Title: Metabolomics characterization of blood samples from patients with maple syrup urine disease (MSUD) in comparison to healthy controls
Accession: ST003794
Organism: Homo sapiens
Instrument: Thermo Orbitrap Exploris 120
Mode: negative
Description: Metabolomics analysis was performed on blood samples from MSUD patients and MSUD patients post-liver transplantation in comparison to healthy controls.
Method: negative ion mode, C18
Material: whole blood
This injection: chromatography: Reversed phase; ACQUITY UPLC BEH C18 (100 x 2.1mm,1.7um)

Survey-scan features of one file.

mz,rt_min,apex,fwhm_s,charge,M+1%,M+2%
130.0863,2.50,1.9e6,2,-,-,-
89.0395,2.50,5.7e5,2,-,-,-
156.9984,2.50,5.2e5,70,-,-,-
207.9307,2.52,8.6e5,68,-,-,-
190.9278,2.52,5.4e5,66,-,-,-
203.0042,2.54,8.5e5,70,-,-,-
293.1142,2.54,2.9e5,12,-,-,-
174.9553,2.54,1.6e6,68,-,-,-
223.8483,2.56,4.4e5,42,1,14,-
80.9738,2.56,1.1e6,3,-,-,-
148.9488,2.59,2.8e6,41,-,-,-
164.9265,2.60,6.9e5,86,-,-,-
89.0073,2.60,5.6e5,1,-,-,-
102.9557,2.61,1.2e6,10,-,-,-
258.1458,2.62,3.3e5,10,-,-,-
89.0082,2.62,6.2e5,2,-,-,-
112.9846,2.63,3.8e6,27,-,-,-
330.1668,2.65,2.9e5,10,-,-,-
235.9258,2.65,5.6e5,62,1,11,-
80.9738,2.67,1.1e6,6,-,-,-
201.1239,2.67,4.6e5,8,-,-,-
221.8513,2.69,4.2e5,66,-,-,-
130.9826,2.70,8.7e5,26,-,-,-
486.0538,2.71,3.3e5,4,2,39,-
89.0387,2.72,5.7e5,9,-,-,-
642.0912,2.72,4.8e5,6,-,-,-
187.1081,2.73,1.6e6,8,1,11,-
630.5771,2.73,5.7e5,4,2,43,-
642.5857,2.74,3.9e5,5,2,63,-
489.5704,2.75,3.5e5,5,-,-,-
80.9738,2.75,1.1e6,4,-,-,-
662.0944,2.77,3.7e5,5,2,50,-
130.0863,2.77,2.2e6,3,-,-,-
654.0970,2.77,5.2e5,4,2,55,-
509.5732,2.77,4.4e5,4,-,-,-
457.5848,2.77,3.0e5,2,-,-,-
501.5761,2.77,2.9e5,3,2,60,-
579.0801,2.78,5.6e5,4,-,-,-
426.5600,2.78,3.6e5,2,2,32,-
316.1510,2.79,6.7e5,7,-,-,-
438.0728,2.79,4.6e5,3,-,-,-
590.5939,2.80,5.1e5,3,-,-,-
374.1564,2.80,5.1e5,5,1,21,-
231.1346,2.80,3.8e5,7,-,-,-
222.0960,2.81,4.0e5,5,-,-,-
878.9085,2.81,3.7e5,3,2,72,-
602.1076,2.81,3.3e5,3,-,-,-
357.0887,2.82,2.2e6,6,1,13,5
221.0927,2.82,2.7e6,5,-,-,-
130.0863,2.82,2.5e6,2,-,-,-
254.0799,2.82,4.9e5,6,-,-,-
579.5773,2.82,3.3e5,4,2,43,-
102.9557,2.82,1.2e6,5,-,-,-
313.0890,2.82,3.5e5,6,1,25,-
96.9685,2.83,2.5e6,1,-,-,-
80.9738,2.83,1.1e6,2,-,-,-
276.0618,2.83,3.3e5,6,-,-,-
267.0961,2.83,9.9e5,6,1,12,-
146.0813,2.83,4.1e5,6,-,-,-
303.0600,2.83,3.1e5,7,-,-,-
130.0863,2.84,2.4e6,3,-,-,-
113.0346,2.84,3.2e5,6,-,-,-
676.2688,2.84,3.2e5,4,-,-,-
227.1033,2.84,2.3e6,7,-,-,-
90.0266,2.84,1.1e6,4,-,-,-
602.6017,2.84,3.0e5,4,-,-,-
96.9685,2.85,2.4e6,2,-,-,-
183.1132,2.85,3.3e5,7,-,-,-
80.9738,2.86,1.2e6,1,-,-,-
344.1823,2.87,3.1e5,5,-,-,-
80.9738,2.87,1.2e6,1,-,-,-
259.1298,2.89,1.2e6,5,-,-,-
94.9240,2.89,8.1e5,16,-,-,-
130.9826,2.90,9.1e5,11,-,-,-
193.9261,2.90,3.2e5,60,-,-,-
273.1091,2.91,1.7e6,5,-,-,-
96.9685,2.92,2.4e6,2,-,-,-
226.9656,2.92,7.3e5,47,-,-,-
346.1616,2.92,3.1e5,4,-,-,-
392.1571,2.93,4.1e5,5,1,17,-
102.9557,2.94,1.5e6,10,-,-,-
80.9738,2.94,1.3e6,4,-,-,-
450.1625,2.94,3.9e5,4,-,-,-
160.9753,2.95,1.5e6,52,-,-,-
302.1355,2.95,4.6e5,5,-,-,-
257.8190,2.95,2.4e6,77,-,-,-
488.6972,2.95,3.9e5,3,2,40,-
315.1672,2.96,4.4e5,4,1,15,-
78.9579,2.96,5.6e5,7,-,-,-
686.1406,2.97,1.9e6,4,1,27,10
149.0269,2.97,1.1e6,7,-,-,-
117.0547,2.97,6.3e5,8,-,-,-
92.9269,2.97,1.3e6,9,-,-,-
359.1569,2.97,6.1e5,5,1,16,-
130.0866,2.99,1.6e6,2,-,-,-
92.9269,2.99,1.4e6,4,-,-,-
130.9826,2.99,9.6e5,5,-,-,-
189.8699,2.99,3.9e5,60,-,-,-
112.9846,3.00,3.8e6,32,-,-,-
229.1553,3.00,4.5e5,4,-,-,-
